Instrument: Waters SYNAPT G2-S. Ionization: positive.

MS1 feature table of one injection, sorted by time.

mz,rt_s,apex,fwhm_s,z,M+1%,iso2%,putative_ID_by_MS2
573.3521,520,2.2e4,25,3,93,-,
825.5500,520,2.1e4,16,-,-,-,
524.6545,520,1.7e4,13,-,-,-,
588.0271,520,1.5e4,21,3,95,-,
603.3985,520,1.5e4,26,-,-,-,
728.9828,520,1.5e4,13,2,74,-,
602.7023,520,1.2e4,21,3,84,-,
750.9955,520,1.1e4,13,2,82,-,
549.3271,520,1.1e4,16,-,-,-,
848.5322,520,9.2e3,30,2,80,-,
645.3927,520,7.9e3,34,-,-,-,
617.3769,520,7.1e3,39,-,-,-,
666.0753,520,5.7e3,43,-,-,-,
145.1223,520,5.3e3,65,-,-,-,
755.4702,520,5.2e3,60,-,-,-,
203.1637,520,4.1e3,57,-,-,-,
843.5245,520,3.7e3,39,-,-,-,
189.1482,520,3.5e3,56,-,-,-,
664.4201,520,3.0e3,34,-,-,-,
829.5108,520,2.7e3,35,-,-,-,
184.0730,525,2.4e5,21,-,-,-,
592.3755,525,9.7e4,26,2,63,-,
687.4352,525,8.0e4,14,2,68,-,
709.4480,525,5.9e4,21,2,71,-,
804.5073,525,1.9e4,14,2,101,-,
695.4231,525,1.7e4,18,1,43,29,
240.0989,525,1.5e4,30,-,-,-,
707.4714,525,1.4e4,14,-,-,-,
826.5203,525,1.4e4,14,-,-,-,
124.9996,525,8.1e3,30,-,-,-,
159.1376,525,6.6e3,65,-,-,-,
636.7244,525,5.5e3,21,3,130,-,
824.0443,525,5.3e3,14,-,-,-,
799.4993,525,4.6e3,43,-,-,-,
685.4212,525,4.5e3,26,-,-,-,
741.4583,525,4.1e3,30,-,-,-,
191.1273,525,3.5e3,73,-,-,-,
147.1013,525,3.2e3,69,-,-,-,
131.1066,525,2.8e3,69,-,-,-,
288.1905,525,2.8e3,44,-,-,-,
635.0710,525,2.5e3,25,-,-,-,
310.2034,525,2.3e3,39,-,-,-,
548.3516,529,1.3e5,21,2,39,-,
665.4220,529,1.0e5,18,-,-,-,
643.4090,529,7.7e4,18,2,67,-,
760.4821,529,4.1e4,13,-,-,-,
662.9438,529,3.0e4,13,-,-,-,
578.3531,529,2.7e4,13,-,-,-,
782.4955,529,2.7e4,21,-,-,-,
592.6985,529,1.6e4,25,-,-,-,
556.3376,529,1.4e4,25,-,-,-,
758.0021,529,1.3e4,25,-,-,-,
656.4062,529,7.7e3,18,-,-,-,
667.4189,529,6.5e3,64,-,-,-,
813.5111,529,5.7e3,38,-,-,-,
266.1780,529,3.0e3,34,-,-,-,
683.4204,529,2.5e3,30,-,-,-,
496.3382,534,7.9e6,18,1,41,-,LPC 16:0; C24H50NO7P [M+H]+
518.3193,534,1.2e6,18,1,23,-,
478.3268,534,3.3e5,18,-,-,-,
104.1068,534,1.3e5,18,-,-,-,
833.5281,534,8.9e3,26,-,-,-,
822.5376,534,3.7e3,18,-,-,-,
599.3840,538,9.7e4,13,1,26,-,
694.4433,538,7.6e4,26,1,37,-,
621.3962,538,6.9e4,18,2,64,-,
716.4560,538,4.6e4,18,2,79,-,
534.3300,538,2.6e4,18,-,-,-,
596.9054,538,2.5e4,13,-,-,-,
691.9658,538,2.5e4,26,-,-,-,
789.5040,538,2.4e4,13,1,48,-,
618.9182,538,1.9e4,18,-,-,-,
317.2084,538,1.8e4,26,-,-,-,
702.4321,538,1.5e4,18,1,63,-,
812.0202,538,1.4e4,13,2,64,-,
705.9741,538,1.3e4,13,2,68,-,
597.3730,538,1.2e4,25,-,-,-,
787.0251,538,8.9e3,16,-,-,-,
608.3728,538,6.9e3,26,-,-,-,
725.4466,538,6.7e3,44,-,-,-,
675.4184,538,6.3e3,21,-,-,-,
660.7446,538,5.8e3,21,-,-,-,
769.4932,538,4.1e3,25,-,-,-,
522.3532,543,3.5e6,16,1,27,-,LPC 18:1; C26H52NO7P [M+H]+
544.3348,543,4.4e5,16,-,-,-,C26H52NO7P [M+Na]+
767.4895,543,3.0e4,25,2,76,-,
680.4188,543,1.3e4,13,2,77,-,
765.0120,543,1.2e4,25,2,116,-,
754.4666,543,6.2e3,21,-,-,-,
669.4158,543,5.0e3,30,-,-,-,
666.4101,543,4.8e3,48,-,-,-,
813.5203,543,3.7e3,30,-,-,-,
103.0751,543,2.8e3,64,-,-,-,
628.4046,547,7.2e4,13,2,63,-,
650.4174,547,6.1e4,18,2,73,-,
723.4641,547,4.5e4,13,2,81,-,
533.3449,547,3.9e4,13,-,-,-,
745.4767,547,3.6e4,18,1,48,-,
647.9396,547,2.2e4,21,-,-,-,
625.9265,547,2.1e4,26,-,-,-,
720.9862,547,1.8e4,26,-,-,-,
636.3935,547,1.5e4,21,1,60,-,
818.5228,547,1.5e4,13,1,48,-,
646.4044,547,5.9e3,21,-,-,-,
756.4979,547,5.5e3,27,-,-,-,
678.4382,547,3.4e3,30,-,-,-,
669.4061,547,3.3e3,43,-,-,-,
815.5087,550,1.2e5,16,-,-,-,
771.4835,550,6.8e4,16,1,43,13,
701.4506,550,4.9e4,25,1,32,6,
570.3511,550,2.5e4,16,-,-,-,
766.5262,550,2.0e4,16,-,-,-,
709.4382,550,1.3e4,16,1,59,-,
797.5143,550,1.0e4,18,-,-,-,
791.5402,550,3.0e3,30,-,-,-,
683.4306,556,5.5e5,18,1,34,8,
551.3528,556,4.1e5,14,-,-,-,
596.3820,556,3.3e5,14,-,-,-,
699.4046,556,1.7e5,18,-,-,-,
727.4565,556,1.3e5,18,1,38,11,
679.4376,556,3.3e4,18,-,-,-,
752.4819,556,2.2e4,18,-,-,-,
705.4722,556,1.3e4,13,-,-,-,
701.5554,556,1.1e4,30,1,45,-,
665.4117,556,1.1e4,18,-,-,-,
764.5173,556,1.1e4,48,-,-,-,
133.0858,556,6.7e3,87,-,-,-,
177.1119,556,4.4e3,35,-,-,-,
507.3266,559,5.1e5,18,1,26,-,
463.3007,559,4.6e5,18,-,-,-,
657.4246,559,3.6e4,21,-,-,-,
730.4700,559,2.8e4,18,2,69,-,
738.4620,559,1.1e4,35,-,-,-,
782.4926,559,9.3e3,27,-,-,-,
184.0730,564,1.4e5,18,-,-,-,
697.4457,564,3.3e4,18,1,44,-,
708.4566,564,2.4e4,18,-,-,-,
781.5040,564,1.5e4,21,-,-,-,
808.5284,564,9.0e3,30,-,-,-,
828.5444,564,8.0e3,43,1,70,-,
739.4534,564,6.3e3,39,-,-,-,
789.4909,564,4.9e3,35,2,107,-,
744.5497,564,4.3e3,52,-,-,-,
726.4687,564,4.0e3,26,-,-,-,
770.5660,564,3.3e3,43,-,-,-,
808.5798,568,1.3e5,51,1,45,15,
395.3654,568,3.3e4,30,1,30,-,
686.4434,568,2.4e4,21,-,-,-,
664.4312,568,2.1e4,21,-,-,-,
759.4902,568,1.9e4,25,1,56,32,
785.4955,568,1.5e4,18,1,70,43,
742.4713,568,1.3e4,30,1,46,-,
673.4187,568,7.2e3,26,-,-,-,
832.5338,568,7.0e3,25,-,-,-,
770.4857,568,6.7e3,21,-,-,-,
719.4471,568,6.2e3,34,-,-,-,
577.3622,568,6.1e3,27,-,-,-,
790.5286,568,5.7e3,39,-,-,-,
754.4898,568,5.5e3,43,-,-,-,
756.5490,568,5.3e3,64,-,-,-,
704.4383,568,5.1e3,60,-,-,-,
622.3821,568,4.7e3,23,-,-,-,
735.4585,568,4.7e3,39,-,-,-,
734.4674,568,4.3e3,39,-,-,-,
756.4605,568,4.2e3,21,-,-,-,
765.4693,568,3.8e3,25,-,-,-,
718.4400,568,3.8e3,30,-,-,-,
524.3682,573,3.3e6,21,1,27,-,LPC 18:0; C26H54NO7P [M+H]+
782.5655,573,6.8e5,47,1,44,-,
546.3500,573,5.8e5,21,1,26,-,C26H54NNaO7P+
786.5967,573,1.6e5,48,1,45,12,PC 36:2; C44H84NO8P [M+H]+
761.5810,573,1.9e4,86,1,34,-,
737.4804,573,1.5e4,30,1,48,-,
810.5221,573,1.2e4,21,-,-,-,
746.4663,573,9.2e3,44,1,60,-,
814.5165,573,6.3e3,25,-,-,-,
788.4976,573,5.9e3,25,-,-,-,
817.5088,573,5.7e3,30,-,-,-,
831.5226,573,5.4e3,25,-,-,-,
734.5635,573,5.2e3,51,-,-,-,
707.4473,573,4.8e3,34,-,-,-,
690.4313,573,4.7e3,52,-,-,-,
783.5141,573,4.2e3,51,-,-,-,
808.4967,573,4.2e3,35,-,-,-,
745.9625,573,4.1e3,25,-,-,-,
788.5219,573,3.8e3,42,-,-,-,
794.5108,573,3.7e3,21,-,-,-,
794.4899,573,3.5e3,21,-,-,-,
776.5086,573,3.4e3,26,-,-,-,
804.5472,577,2.4e5,30,1,45,19,
820.5211,577,5.9e4,30,1,58,-,
812.6112,577,2.0e4,48,1,47,19,
824.5500,577,1.8e4,35,1,46,21,
715.4615,577,1.3e4,21,-,-,-,
834.5936,577,1.2e4,48,1,46,-,
820.5802,577,1.2e4,30,1,50,-,
737.4689,577,1.2e4,25,1,64,-,
788.5088,577,1.1e4,21,-,-,-,
768.4760,577,1.0e4,30,1,52,-,
757.4751,577,1.0e4,26,1,61,-,
755.4729,577,9.4e3,26,-,-,-,
724.4469,577,9.0e3,30,-,-,-,
749.4655,577,8.2e3,18,-,-,-,
767.4795,577,7.9e3,30,-,-,-,
702.4399,577,7.9e3,30,-,-,-,
751.4831,577,7.7e3,43,-,-,-,
795.5129,577,7.3e3,47,-,-,-,
798.5319,577,7.2e3,25,1,58,-,
803.5026,577,7.2e3,21,1,74,-,
714.4459,577,6.9e3,26,1,53,-,
776.4856,577,6.9e3,21,1,71,67,
793.4970,577,6.8e3,39,-,-,-,
740.4681,577,6.7e3,26,-,-,-,
792.4935,577,6.7e3,44,-,-,-,
842.5598,577,6.5e3,30,-,-,-,
750.4636,577,6.5e3,25,-,-,-,
834.5293,577,6.3e3,39,1,76,80,
712.4515,577,6.3e3,25,-,-,-,
694.4269,577,5.7e3,16,2,106,-,
730.9565,577,5.7e3,16,-,-,-,
726.4485,577,5.7e3,26,-,-,-,
717.4496,577,5.7e3,26,-,-,-,
805.0466,577,5.5e3,30,-,-,-,
791.4886,577,5.4e3,21,-,-,-,
719.4582,577,5.3e3,47,-,-,-,
784.5019,577,5.3e3,42,1,62,-,
762.9841,577,5.3e3,16,2,96,-,
733.4524,577,5.2e3,47,-,-,-,
691.4264,577,5.0e3,35,-,-,-,
837.5213,577,4.8e3,30,-,-,-,
758.4659,577,4.5e3,30,-,-,-,
704.4518,577,4.3e3,35,-,-,-,
800.4942,577,4.2e3,44,-,-,-,
423.3238,577,4.1e3,39,-,-,-,
784.4839,577,4.0e3,30,-,-,-,
828.5173,577,3.8e3,21,-,-,-,
677.4212,577,3.8e3,39,-,-,-,
819.0100,577,3.8e3,21,-,-,-,
769.9881,577,3.6e3,16,-,-,-,
826.0206,577,3.5e3,21,-,-,-,
773.5035,577,3.3e3,54,-,-,-,
806.4958,577,3.2e3,46,-,-,-,
830.5611,581,2.7e4,48,1,50,26,
538.3851,581,2.0e4,17,-,-,-,
846.5373,581,1.3e4,35,1,69,-,
693.4495,581,1.1e4,25,-,-,-,
744.4799,581,8.8e3,30,-,-,-,
774.4868,581,8.8e3,30,-,-,-,
781.4938,581,8.6e3,21,-,-,-,
720.4552,581,8.0e3,16,1,53,93,
709.4407,581,7.9e3,25,-,-,-,
844.5236,581,7.3e3,34,1,48,-,
811.5060,581,7.2e3,39,-,-,-,
795.5057,581,7.2e3,26,-,-,-,
782.4854,581,6.6e3,35,-,-,-,
700.4352,581,6.3e3,30,-,-,-,
790.4939,581,6.3e3,30,-,-,-,
711.4485,581,6.2e3,35,-,-,-,
841.5134,581,6.1e3,39,1,83,-,
707.4578,581,6.0e3,30,-,-,-,
815.5199,581,6.0e3,30,-,-,-,
705.4442,581,5.8e3,26,-,-,-,
780.5017,581,5.7e3,39,-,-,-,
713.4595,581,5.5e3,30,-,-,-,
729.9662,581,5.5e3,21,-,-,-,
743.4622,581,5.4e3,55,-,-,-,
840.5268,581,5.3e3,35,-,-,-,
777.4772,581,5.1e3,60,-,-,-,
170.0962,581,5.0e3,56,-,-,-,
798.4962,581,4.9e3,34,-,-,-,
749.4815,581,4.7e3,34,-,-,-,
686.4282,581,4.7e3,12,-,-,-,
748.5231,581,4.6e3,16,-,-,-,
736.4815,581,4.6e3,39,-,-,-,
748.4764,581,4.3e3,51,-,-,-,
809.5153,581,3.9e3,55,-,-,-,
747.4586,581,3.8e3,39,-,-,-,
845.5492,581,3.8e3,17,-,-,-,
817.5366,581,3.7e3,30,-,-,-,
830.5180,581,3.6e3,44,-,-,-,
747.4892,581,3.6e3,21,-,-,-,
766.4768,581,3.4e3,39,-,-,-,
827.5297,581,3.0e3,33,-,-,-,
771.4946,586,7.8e3,21,-,-,-,
799.5067,586,7.0e3,21,-,-,-,
818.6006,586,6.1e3,26,-,-,-,
369.3501,589,6.5e4,17,1,26,-,C27H45+
822.5281,589,1.8e4,39,1,50,-,
792.5858,589,1.1e4,17,-,-,-,
766.5697,589,4.2e3,17,-,-,-,
784.5765,594,1.3e5,47,1,40,-,
732.5497,594,1.4e4,22,1,40,-,
758.5658,603,9.0e5,34,1,43,10,
824.5398,603,4.7e3,50,-,-,-,
794.0587,603,2.2e3,21,-,-,-,
781.0490,607,1.1e4,38,1,25,-,
830.5392,607,3.7e3,50,-,-,-,
760.9754,607,1.9e3,21,-,-,-,
821.5377,610,2.9e3,21,-,-,-,
758.5025,610,2.1e3,26,-,-,-,
810.0237,610,2.1e3,29,-,-,-,
783.4817,610,2.0e3,26,-,-,-,
834.5185,610,1.8e3,29,-,-,-,
780.5479,615,9.2e5,17,1,43,-,
796.5216,615,1.8e5,17,1,41,17,
721.4727,615,2.1e4,17,1,43,-,
725.5525,615,5.0e3,33,-,-,-,
737.4496,615,4.9e3,21,-,-,-,
552.4002,615,4.4e3,21,-,-,-,
703.5708,619,7.5e3,41,1,49,-,
778.4978,619,4.3e3,46,-,-,-,
845.5364,619,3.6e3,70,-,-,-,
820.5344,619,2.7e3,82,-,-,-,
782.4978,619,2.6e3,33,-,-,-,
811.5236,619,2.1e3,46,-,-,-,
804.5128,624,4.0e3,63,-,-,-,
744.4671,624,3.8e3,38,-,-,-,
739.4792,624,3.8e3,58,-,-,-,
777.5006,624,3.2e3,62,-,-,-,
827.5390,624,3.2e3,55,-,-,-,
765.9920,624,3.1e3,29,-,-,-,
705.4510,624,2.9e3,43,-,-,-,
768.4962,624,2.7e3,55,-,-,-,
740.4691,624,2.7e3,17,-,-,-,
766.9840,624,2.6e3,41,-,-,-,
809.5277,624,2.3e3,80,-,-,-,
798.9083,624,2.2e3,53,-,-,-,
788.0033,624,2.1e3,46,-,-,-,
787.6927,624,1.9e3,29,-,-,-,
798.7118,624,1.9e3,17,-,-,-,
735.4660,627,4.4e3,29,-,-,-,
802.5153,627,3.8e3,50,-,-,-,
743.4827,627,2.6e3,51,2,80,-,
751.8819,627,2.2e3,24,-,-,-,
777.3013,627,2.1e3,21,-,-,-,
310.3093,632,2.5e5,12,-,-,-,
848.5376,632,9.7e3,55,1,56,-,
770.4803,632,5.1e3,50,-,-,-,
708.4475,632,4.7e3,46,-,-,-,
810.5961,632,4.4e3,38,-,-,-,
781.4999,632,4.4e3,50,-,-,-,
772.4902,632,4.1e3,33,-,-,-,
764.4783,632,4.1e3,29,-,-,-,
759.4695,632,3.9e3,24,2,88,-,
844.5395,632,3.9e3,33,-,-,-,
718.4504,632,3.7e3,21,1,68,-,
763.2960,632,3.6e3,26,-,-,-,
691.4345,632,3.5e3,38,-,-,-,
738.4530,632,3.2e3,54,-,-,-,
837.5231,632,3.0e3,29,-,-,-,
801.9073,632,2.9e3,21,-,-,-,
700.4535,632,2.9e3,58,-,-,-,
702.4423,632,2.8e3,55,-,-,-,
650.4071,632,2.8e3,24,-,-,-,
722.4562,632,2.8e3,55,-,-,-,
742.4810,632,2.7e3,79,-,-,-,
757.8847,632,2.5e3,38,-,-,-,
772.2912,632,2.5e3,29,-,-,-,
792.0048,632,2.4e3,45,-,-,-,
774.3109,632,2.4e3,41,-,-,-,
670.4193,632,2.4e3,24,-,-,-,
789.3126,632,2.2e3,26,-,-,-,
766.6873,632,2.2e3,71,-,-,-,
788.2917,632,2.2e3,33,-,-,-,
675.4212,632,2.2e3,29,-,-,-,
761.0899,632,2.0e3,67,-,-,-,
788.0932,632,2.0e3,41,-,-,-,
794.4983,632,1.9e3,70,-,-,-,
773.4883,636,4.8e3,21,-,-,-,
726.4555,636,4.5e3,53,1,42,-,
784.5044,636,3.7e3,21,-,-,-,
810.5146,636,3.7e3,33,-,-,-,
698.4447,636,3.6e3,29,-,-,-,
755.4895,636,3.6e3,41,-,-,-,
752.4703,636,3.5e3,91,-,-,-,
724.4626,636,3.5e3,43,-,-,-,
742.4649,636,3.3e3,33,-,-,-,
697.4347,636,3.3e3,83,-,-,-,
704.4448,636,3.2e3,75,-,-,-,
774.4757,636,3.1e3,34,-,-,-,
688.4322,636,3.1e3,24,-,-,-,
771.5031,636,3.1e3,38,-,-,-,
716.4499,636,3.1e3,66,-,-,-,
759.4943,636,3.0e3,75,-,-,-,
664.4194,636,2.7e3,58,-,-,-,
776.2857,636,2.6e3,29,-,-,-,
706.4439,636,2.6e3,41,-,-,-,
753.8870,636,2.5e3,41,-,-,-,
696.4421,636,2.4e3,29,-,-,-,
785.2887,636,2.4e3,17,-,-,-,
793.1019,636,2.3e3,50,-,-,-,
722.6607,636,2.2e3,29,-,-,-,
797.4869,636,2.2e3,49,-,-,-,
669.4276,636,2.1e3,41,-,-,-,
775.6921,636,2.1e3,63,-,-,-,
762.3094,636,1.9e3,38,-,-,-,
681.4308,636,1.9e3,87,-,-,-,
774.9034,636,1.9e3,33,-,-,-,
719.4699,636,1.9e3,75,-,-,-,
687.5274,639,2.0e4,16,-,-,-,
